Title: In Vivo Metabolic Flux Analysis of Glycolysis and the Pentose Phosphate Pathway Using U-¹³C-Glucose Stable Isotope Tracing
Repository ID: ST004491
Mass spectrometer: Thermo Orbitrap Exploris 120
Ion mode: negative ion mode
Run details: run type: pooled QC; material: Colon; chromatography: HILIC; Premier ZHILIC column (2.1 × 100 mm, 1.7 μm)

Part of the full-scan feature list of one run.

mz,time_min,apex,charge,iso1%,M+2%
168.989,7.97,2.9e5,-,-,-
89.024,7.98,2.5e5,-,-,-
85.004,7.98,2.6e5,-,-,-
154.947,7.99,1.1e6,-,-,-
168.989,7.99,2.9e5,-,-,-
178.984,7.99,2.0e5,-,-,-
141.017,8.00,8.5e5,-,-,-
202.026,8.00,2.3e5,1,19,-
168.989,8.02,3.0e5,-,-,-
141.017,8.04,8.7e5,-,-,-
154.947,8.04,1.0e6,-,-,-
172.958,8.05,7.1e5,-,-,-
203.023,8.05,2.6e5,-,-,-
117.929,8.06,3.4e5,-,-,-
168.989,8.06,3.1e5,-,-,-
85.004,8.06,2.7e5,-,-,-
89.024,8.08,2.2e5,-,-,-
112.052,8.10,2.4e5,-,-,-
168.989,8.10,3.0e5,-,-,-
154.947,8.11,1.0e6,-,-,-
117.929,8.11,3.2e5,-,-,-
172.958,8.11,7.3e5,-,-,-
196.994,8.12,3.9e5,-,-,-
168.989,8.14,3.2e5,-,-,-
89.024,8.14,2.1e5,-,-,-
146.966,8.16,2.3e5,-,-,-
168.989,8.18,3.2e5,-,-,-
89.024,8.18,2.1e5,-,-,-
154.947,8.19,1.1e6,-,-,-
195.906,8.20,3.6e5,-,-,-
146.966,8.21,2.5e5,-,-,-
168.989,8.22,3.0e5,-,-,-
117.929,8.22,3.0e5,-,-,-
89.024,8.23,2.2e5,-,-,-
141.017,8.25,8.3e5,-,-,-
112.052,8.25,2.8e5,-,-,-
196.994,8.26,3.9e5,-,-,-
146.966,8.26,2.6e5,-,-,-
85.004,8.27,3.1e5,-,-,-
196.994,8.28,3.7e5,-,-,-
89.024,8.28,2.2e5,-,-,-
203.023,8.30,2.5e5,-,-,-
168.989,8.31,3.5e5,-,-,-
112.052,8.31,2.9e5,-,-,-
154.947,8.34,9.9e5,-,-,-
196.994,8.35,4.0e5,-,-,-
112.052,8.37,2.5e5,-,-,-
89.024,8.38,2.0e5,-,-,-
154.947,8.40,9.9e5,-,-,-
146.966,8.41,3.0e5,-,-,-
141.017,8.42,7.4e5,-,-,-
203.023,8.44,2.3e5,-,-,-
154.947,8.45,1.0e6,-,-,-
168.989,8.46,3.5e5,-,-,-
146.966,8.50,3.3e5,-,-,-
194.906,8.52,1.7e6,-,-,-
112.052,8.52,2.9e5,-,-,-
154.947,8.53,9.1e5,-,-,-
146.966,8.53,3.4e5,-,-,-
196.994,8.53,3.7e5,-,-,-
112.052,8.54,2.8e5,-,-,-
168.989,8.55,3.5e5,-,-,-
146.966,8.56,3.5e5,-,-,-
154.947,8.60,9.5e5,-,-,-
236.992,8.60,4.0e5,-,-,-
141.017,8.62,6.6e5,-,-,-
196.994,8.63,3.7e5,-,-,-
146.966,8.64,3.7e5,-,-,-
168.989,8.65,3.9e5,-,-,-
112.052,8.65,2.9e5,-,-,-
194.906,8.67,1.5e6,-,-,-
117.929,8.67,3.0e5,-,-,-
196.994,8.68,4.0e5,-,-,-
141.017,8.68,6.0e5,-,-,-
154.947,8.69,9.2e5,-,-,-
112.052,8.69,2.7e5,-,-,-
168.989,8.69,4.2e5,-,-,-
154.947,8.71,9.5e5,-,-,-
112.052,8.71,2.9e5,-,-,-
168.989,8.73,4.4e5,-,-,-
154.947,8.74,9.5e5,-,-,-
112.052,8.76,2.7e5,1,8,-
178.984,8.77,2.0e5,-,-,-
112.052,8.79,2.7e5,-,-,-
168.989,8.80,4.3e5,-,-,-
112.052,8.83,2.9e5,-,-,-
154.947,8.85,9.4e5,-,-,-
168.989,8.86,4.5e5,-,-,-
168.989,8.89,4.5e5,-,-,-
117.929,8.89,2.9e5,-,-,-
119.947,8.89,2.1e5,-,-,-
85.004,8.90,3.1e5,-,-,-
146.966,8.90,4.8e5,-,-,-
112.052,8.90,3.0e5,-,-,-
168.989,8.91,4.8e5,-,-,-
154.947,8.94,9.3e5,-,-,-
196.994,8.94,3.9e5,-,-,-
112.052,8.94,3.0e5,-,-,-
196.994,8.98,3.8e5,-,-,-
196.994,8.99,3.9e5,-,-,-
154.947,8.99,9.2e5,-,-,-
168.989,8.99,4.9e5,-,-,-
112.052,9.00,2.7e5,-,-,-
73.030,9.00,1.9e5,-,-,-
168.989,9.01,5.2e5,-,-,-
112.052,9.02,2.8e5,-,-,-
196.994,9.02,3.9e5,-,-,-
168.989,9.04,5.0e5,-,-,-
384.972,9.05,4.0e5,-,-,-
112.052,9.06,2.5e5,-,-,-
141.017,9.06,4.6e5,-,-,-
112.052,9.07,2.7e5,-,-,-
168.989,9.08,5.2e5,-,-,-
265.148,9.08,3.1e5,-,-,-
117.929,9.09,2.9e5,-,-,-
94.981,9.10,2.0e5,-,-,-
94.981,9.13,2.0e5,-,-,-
293.175,9.14,2.4e5,-,-,-
168.989,9.19,5.3e5,-,-,-
112.052,9.19,2.5e5,-,-,-
94.981,9.20,2.0e5,-,-,-
196.994,9.22,4.0e5,-,-,-
112.052,9.22,2.6e5,-,-,-
94.981,9.23,2.0e5,-,-,-
134.895,9.23,2.0e5,-,-,-
196.994,9.26,3.8e5,-,-,-
112.052,9.28,2.8e5,-,-,-
196.994,9.30,3.9e5,-,-,-
141.017,9.31,4.3e5,-,-,-
154.947,9.31,9.1e5,-,-,-
223.028,9.31,3.2e5,-,-,-
209.155,9.32,3.8e5,-,-,-
168.989,9.34,5.2e5,-,-,-
94.981,9.34,2.0e5,-,-,-
112.052,9.36,2.8e5,-,-,-
119.947,9.37,2.5e5,-,-,-
168.989,9.37,5.2e5,-,-,-
73.030,9.38,2.2e5,1,5,-
154.947,9.39,8.9e5,-,-,-
85.004,9.39,3.3e5,-,-,-
112.052,9.40,2.8e5,-,-,-
283.264,9.40,5.2e5,-,-,-
196.994,9.41,3.8e5,-,-,-
117.929,9.41,2.4e5,-,-,-
168.989,9.41,5.0e5,-,-,-
141.017,9.43,4.4e5,-,-,-
270.135,9.43,2.2e5,-,-,-
168.989,9.45,5.2e5,-,-,-
255.233,9.46,1.4e6,-,-,-
117.929,9.48,2.5e5,-,-,-
94.981,9.48,2.0e5,-,-,-
154.947,9.49,8.9e5,-,-,-
253.217,9.49,2.2e5,-,-,-
256.236,9.50,2.5e5,-,-,-
120.032,9.56,2.0e5,-,-,-
